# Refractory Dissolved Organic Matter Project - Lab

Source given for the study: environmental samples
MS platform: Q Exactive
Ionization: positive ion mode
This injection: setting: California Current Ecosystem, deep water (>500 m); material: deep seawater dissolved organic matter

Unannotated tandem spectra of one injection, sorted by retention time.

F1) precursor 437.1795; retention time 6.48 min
437.1833:100 419.1651:7 405.1535:9 387.1413:7 377.1608:10 363.1470:7 359.1512:12 345.1357:10 341.1398:8 331.1566:8 327.1244:8 317.1401:8 313.1444:7 299.1289:9

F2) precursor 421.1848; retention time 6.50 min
421.1910:100 403.1726:11 389.1685:10 361.1632:12 361.1311:9 347.1512:8 343.1557:15 329.1409:11 325.1450:11 315.1616:10 315.1250:9 311.1290:8 301.1452:8 283.1311:10

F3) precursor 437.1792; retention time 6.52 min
437.1828:100 419.1662:7 405.1550:10 377.1602:10 359.1523:12 345.1358:9 341.1401:7 327.1245:7 317.1404:6 313.1443:7 303.1252:6 299.1293:10 285.1124:6 257.1167:6

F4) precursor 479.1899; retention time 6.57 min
479.1942:100 461.1742:5 447.1684:10 435.2091:4 419.1746:4 401.1569:3 387.1459:4 369.1330:3 359.1482:3 355.1545:4 341.1743:3 341.1382:4 323.1288:3 295.1322:3

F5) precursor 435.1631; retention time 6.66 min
435.1580:100 403.1803:5 403.1331:6 391.1720:5 375.1866:5 375.1403:7 357.1718:8 357.1347:5 343.1569:6 343.1240:6 329.1404:6 325.1450:5 315.1250:6 269.1168:5

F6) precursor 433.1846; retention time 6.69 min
433.1890:100 415.1711:8 401.1601:7 387.1804:5 373.1653:10 373.1275:6 369.1691:5 355.1535:12 341.1738:5 341.1375:7 337.1421:6 327.1592:7 313.1427:7 295.1317:5

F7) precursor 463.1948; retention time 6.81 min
445.1830:100 431.1730:95 431.1300:59 419.2138:63 419.1582:68 403.1768:79 385.1646:90 371.1500:76 367.1535:68 357.1700:58 343.1539:78 339.1577:65 325.1420:80 311.1277:57

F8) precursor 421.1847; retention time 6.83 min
421.1885:100 403.1734:8 389.1581:10 371.1477:8 361.1641:17 343.1528:13 329.1378:9 325.1416:7 315.1563:7 315.1218:7 311.1261:7 301.1422:9 287.1267:6 283.1313:8

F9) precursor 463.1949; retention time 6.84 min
445.1822:65 431.1737:89 419.1609:52 403.1777:69 389.1599:51 385.1636:100 371.1486:82 367.1531:55 353.1378:49 343.1545:68 339.1592:58 329.1380:51 325.1441:67 311.1284:58

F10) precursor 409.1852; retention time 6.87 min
409.1865:100 391.1757:23 377.1599:23 359.1472:26 349.1686:21 331.1530:40 317.1378:25 313.1423:23 303.1216:21 299.1263:26 289.1411:22 289.1057:19 271.1315:29 249.0728:23

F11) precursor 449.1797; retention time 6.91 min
449.1781:100 431.2142:4 417.1497:6 405.1881:4 389.1587:6 371.1819:4 371.1478:4 357.1348:4 353.1759:3 339.1229:4 329.1390:5 325.1439:4 311.1642:4 311.1279:4

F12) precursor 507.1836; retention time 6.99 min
475.1501:100 463.1872:83 461.2145:38 429.1903:35 401.1626:36 387.1439:36 383.1495:34 355.1537:48 351.1572:70 327.1575:34 203.1065:37 189.0885:34 181.0847:36 179.1052:41

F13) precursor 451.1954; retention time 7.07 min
419.1719:71 391.1801:67 373.1646:100 359.1515:89 355.1555:72 345.1683:58 341.1399:76 331.1563:65 331.1259:66 327.1602:78 327.1236:61 313.1443:84 299.1290:86 285.1492:72

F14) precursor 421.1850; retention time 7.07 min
421.1886:100 403.1726:7 389.1631:11 371.1512:7 361.1685:12 357.1721:6 343.1565:14 329.1403:11 325.1452:7 315.1608:8 311.1296:9 301.1456:8 297.1136:7 283.1339:8

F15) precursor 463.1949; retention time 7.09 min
463.2012:100 445.1807:5 431.1711:6 419.2091:3 403.1778:5 385.1661:6 371.1467:4 367.1557:4 353.1400:4 343.1557:4 339.1607:3 325.1453:5 311.1293:3 297.1486:3

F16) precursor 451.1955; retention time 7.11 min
419.1707:85 405.1978:47 391.1819:71 373.1671:100 359.1516:63 345.1667:50 345.1332:46 341.1411:67 331.1578:53 327.1243:48 313.1452:85 313.1103:44 299.1285:49 271.1328:48

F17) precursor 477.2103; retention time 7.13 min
477.2130:100 459.2032:6 445.1950:8 445.1360:10 433.1757:6 399.1791:8 385.1648:6 381.1700:6 367.1536:8 357.1688:8 357.1325:6 339.1584:8 53.0231:8 53.0192:11

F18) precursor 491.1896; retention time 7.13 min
491.1862:100 473.2265:4 459.2097:3 459.1598:6 447.2007:4 431.1684:3 399.1446:2 395.1854:3 385.1666:2 371.1494:3 353.1761:3 339.1611:3 339.1237:2 325.1799:2

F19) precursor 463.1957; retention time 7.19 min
463.2023:100 445.1769:4 431.1725:6 431.1303:3 403.1747:5 385.1608:4 371.1488:5 367.1532:4 357.1681:4 353.1374:4 343.1538:5 339.1596:3 329.1386:4 325.1414:4

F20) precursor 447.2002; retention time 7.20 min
429.1873:81 415.1782:86 401.1950:51 387.1822:83 387.1417:63 369.1714:100 355.1555:88 355.1187:50 341.1760:50 341.1405:72 327.1600:59 327.1245:52 309.1493:52 295.1337:47

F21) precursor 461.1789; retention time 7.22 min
461.1729:100 443.2105:3 429.1990:4 429.1471:5 417.1851:4 401.1548:4 383.1865:3 355.1544:4 341.1672:3 341.1411:4 323.1646:3 323.1282:3 309.1485:3 295.1332:3

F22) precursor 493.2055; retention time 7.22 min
475.1919:60 461.1836:100 457.1815:53 415.1740:50 401.1620:46 383.1508:39 373.1645:45 355.1537:63 341.1369:45 337.1425:59 327.1586:42 327.1214:39 191.1052:41 135.0794:41

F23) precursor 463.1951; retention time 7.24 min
463.1998:100 445.1783:3 431.1694:7 419.2059:3 403.1748:5 389.1548:3 385.1653:5 371.1494:4 357.1673:3 353.1385:4 343.1543:5 339.1598:3 329.1378:3 325.1435:5

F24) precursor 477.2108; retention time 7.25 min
477.2131:100 459.2008:6 445.1938:8 445.1485:8 433.1787:8 399.1792:7 385.1657:8 367.1545:7 357.1333:6 339.1546:7 339.1251:6 311.1290:6 53.0231:6 53.0191:10

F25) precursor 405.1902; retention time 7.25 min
405.1939:100 387.1814:13 373.1634:14 373.1268:11 359.1865:12 345.1705:18 345.1343:13 331.1551:11 327.1598:18 313.1440:14 299.1597:11 299.1283:11 285.1460:12 285.1124:10

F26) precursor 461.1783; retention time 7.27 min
461.1732:100 443.2121:3 429.1485:6 417.1857:4 401.1562:4 383.1846:4 383.1477:3 369.1640:3 369.1356:3 355.1896:3 341.1733:3 341.1399:3 323.1638:3 313.1419:3

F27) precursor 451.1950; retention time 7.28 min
419.1720:62 391.1761:70 391.1315:57 373.1657:100 359.1494:83 359.1151:60 341.1393:76 331.1552:61 327.1596:64 327.1224:58 313.1439:81 299.1281:67 285.1109:58 271.1323:57

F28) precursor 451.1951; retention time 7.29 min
433.1869:65 419.1700:87 391.1787:87 373.1653:67 359.1492:100 355.1541:61 345.1349:53 341.1378:76 331.1506:71 331.1206:59 327.1597:63 313.1427:77 299.1275:70 285.1455:59

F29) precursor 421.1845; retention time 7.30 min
421.1869:100 403.1719:6 389.1564:12 371.1500:6 361.1660:9 347.1498:8 343.1548:14 329.1385:9 325.1440:6 315.1595:7 311.1280:8 301.1434:10 297.1484:6 283.1328:8

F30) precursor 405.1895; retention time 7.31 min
405.1934:100 387.1763:9 373.1659:15 355.1551:10 345.1708:17 345.1351:11 327.1601:15 327.1236:9 313.1444:14 299.1642:10 299.1282:9 285.1486:10 285.1117:8 271.1317:8

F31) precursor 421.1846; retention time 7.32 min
421.1874:100 403.1713:6 389.1590:10 371.1479:6 361.1645:12 347.1487:7 343.1535:13 329.1377:11 325.1424:8 315.1583:9 315.1221:6 311.1267:9 301.1422:10 283.1323:8

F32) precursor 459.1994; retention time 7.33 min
459.1998:100 441.2373:7 441.1812:6 427.1785:7 413.1889:5 399.1819:7 381.1709:8 367.1553:6 363.1609:4 353.1757:7 339.1612:6 51.0261:5 51.0220:8 51.0180:6

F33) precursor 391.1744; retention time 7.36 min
391.1764:100 373.2006:8 373.1649:8 359.1510:14 345.1707:8 341.1398:8 331.1560:16 313.1810:7 313.1447:14 299.1288:10 285.1500:10 271.1322:10 253.1222:7 149.0228:16

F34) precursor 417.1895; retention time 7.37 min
417.1927:100 399.1828:7 385.1674:9 373.2023:5 371.1879:7 357.1716:10 357.1349:6 343.1562:5 339.1617:6 325.1455:7 311.1656:7 311.1295:5 297.1505:5 279.1374:5

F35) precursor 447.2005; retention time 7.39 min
429.1890:79 415.1776:74 403.1678:50 387.1799:77 373.1671:55 369.1712:100 355.1544:74 351.1593:53 341.1770:71 341.1395:49 337.1448:67 327.1603:74 327.1237:47 309.1497:60

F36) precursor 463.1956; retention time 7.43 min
463.1987:100 445.1778:3 431.1665:5 403.1756:5 385.1642:4 371.1483:4 367.1504:3 353.1771:3 353.1358:3 343.1544:4 325.1426:4 311.1630:3 311.1266:3 301.1418:3

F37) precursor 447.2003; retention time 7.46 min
429.1849:63 415.1755:85 387.1815:68 369.1700:100 355.1542:66 341.1750:61 337.1443:48 327.1588:59 327.1224:50 323.1643:53 323.1276:43 313.1438:54 309.1489:54 295.1321:45

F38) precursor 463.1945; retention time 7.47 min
463.1982:100 445.1799:4 431.1697:5 419.2058:4 403.1751:4 385.1602:4 371.1499:5 367.1536:3 353.1378:4 343.1546:5 325.1435:4 311.1274:4 297.1488:3 283.1310:3

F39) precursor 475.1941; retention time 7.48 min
475.1942:100 457.1761:3 443.1648:4 431.2025:4 415.1709:4 397.2034:4 397.1641:3 383.1472:3 369.1709:4 351.1963:3 351.1583:3 337.1437:4 240.2298:3 184.0724:3

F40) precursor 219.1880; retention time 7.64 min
219.1868:100 219.1604:1 219.1483:1 219.1375:1 219.1191:2 219.1011:1 219.0811:3

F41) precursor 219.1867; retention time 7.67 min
219.2244:1 219.2178:1 219.1867:100 219.1358:1 219.1195:3 219.1007:1 219.0808:3

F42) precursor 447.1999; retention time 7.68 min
447.2053:100 429.1878:4 415.1747:8 387.1782:6 369.1715:8 369.1346:4 355.1547:7 341.1762:4 337.1446:5 327.1606:5 323.1647:5 313.1444:4 309.1495:6 295.1331:4

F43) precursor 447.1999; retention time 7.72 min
447.2054:100 429.1862:5 415.1730:6 387.1828:9 387.1444:4 369.2089:4 369.1713:7 355.1548:6 351.1592:4 341.1761:6 337.1444:5 327.1603:6 327.1234:4 309.1499:5

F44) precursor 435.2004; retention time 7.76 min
417.1904:74 403.1768:96 375.1798:71 375.1439:63 361.1649:56 357.1698:92 343.1537:100 339.1589:64 325.1425:90 315.1581:58 315.1214:54 301.1432:60 297.1479:76 283.1308:55

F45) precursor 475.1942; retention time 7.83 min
475.1911:100 457.2268:2 443.2203:3 443.1610:4 431.2040:4 415.1779:3 397.2005:3 397.1648:2 383.1879:3 369.1712:3 337.1463:2 327.1594:2 323.1657:2 323.1290:2

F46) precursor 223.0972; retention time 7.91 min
217.0642:100 211.0536:21 208.1244:8 208.0876:9 203.0485:43 199.0541:9 195.1162:27 195.0799:14 193.0645:28 189.0695:10 187.0536:10 181.1002:10 179.0485:9 169.0646:10

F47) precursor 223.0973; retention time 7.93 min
217.0647:100 211.0540:21 208.1246:12 208.0868:8 203.0489:45 199.0524:9 198.0470:8 195.1163:23 195.0798:13 193.0643:25 189.0702:13 187.0538:13 181.1002:9 179.0489:8

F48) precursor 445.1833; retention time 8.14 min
445.1784:100 427.2132:4 413.2018:5 413.1528:6 401.1896:3 385.1991:5 385.1632:6 367.1889:4 353.1768:4 353.1400:4 339.1982:3 339.1602:5 325.1440:4 311.1647:4

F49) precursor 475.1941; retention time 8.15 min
475.1879:100 443.2109:3 443.1617:5 439.2134:3 431.1988:3 415.1741:3 383.1866:4 369.1710:3 365.1373:3 355.1878:3 355.1545:3 337.1437:4 323.1652:4 309.1492:3

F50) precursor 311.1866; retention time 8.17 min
255.1218:16 237.1113:100 209.1165:54

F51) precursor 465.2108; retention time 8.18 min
433.1867:100 429.1960:92 429.1523:62 405.1921:64 391.1786:54 387.1799:58 355.1509:77 345.1705:58 327.1544:70 313.1438:63 309.1487:60 295.1328:62 271.1313:53 229.1204:56

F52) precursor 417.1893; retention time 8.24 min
417.1891:100 399.1805:4 385.1646:7 371.2214:4 371.1860:4 357.2077:4 357.1707:7 343.1550:4 339.1961:4 339.1593:7 325.1440:5 311.1639:4 297.1485:5 279.1379:4

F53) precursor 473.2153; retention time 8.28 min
473.2214:100 455.2466:4 455.2082:4 441.1923:5 413.1946:5 395.2240:3 395.1827:4 381.1711:3 367.1912:3 353.1755:4 339.1599:3 335.1649:3 297.1499:3 215.1066:3

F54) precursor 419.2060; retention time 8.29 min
419.2119:100 401.1934:9 387.1785:14 369.1678:8 359.1846:13 359.1475:8 341.1731:17 327.1574:13 327.1209:8 323.1635:8 313.1422:8 309.1463:8 299.1622:10 299.1270:7

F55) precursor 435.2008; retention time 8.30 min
435.2037:100 403.1740:9 399.1812:7 375.1808:8 375.1451:4 357.1715:8 343.1550:9 339.1602:5 329.1758:4 329.1429:5 325.1439:8 315.1606:7 297.1494:8 283.1314:6

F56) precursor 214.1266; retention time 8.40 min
214.1255:100 102.0003:85 71.0851:8

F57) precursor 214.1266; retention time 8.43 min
214.1252:100 102.0003:73 71.0851:8 57.0701:3

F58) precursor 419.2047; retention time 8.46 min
419.2087:100 387.1798:9 369.1685:4 359.1867:8 359.1483:6 345.1693:5 341.1744:8 327.1588:7 313.1432:5 299.1609:5 299.1300:5 285.1474:5 281.1535:5 253.1220:5

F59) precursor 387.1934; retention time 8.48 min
331.1295:100 275.0671:11 231.0774:7 175.0149:15

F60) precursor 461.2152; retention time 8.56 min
461.2216:100 443.2000:4 429.1899:6 425.1930:5 401.1970:6 383.1826:4 369.1678:6 355.1904:3 355.1526:4 351.1583:4 341.1741:3 341.1364:4 327.1577:3 309.1477:3
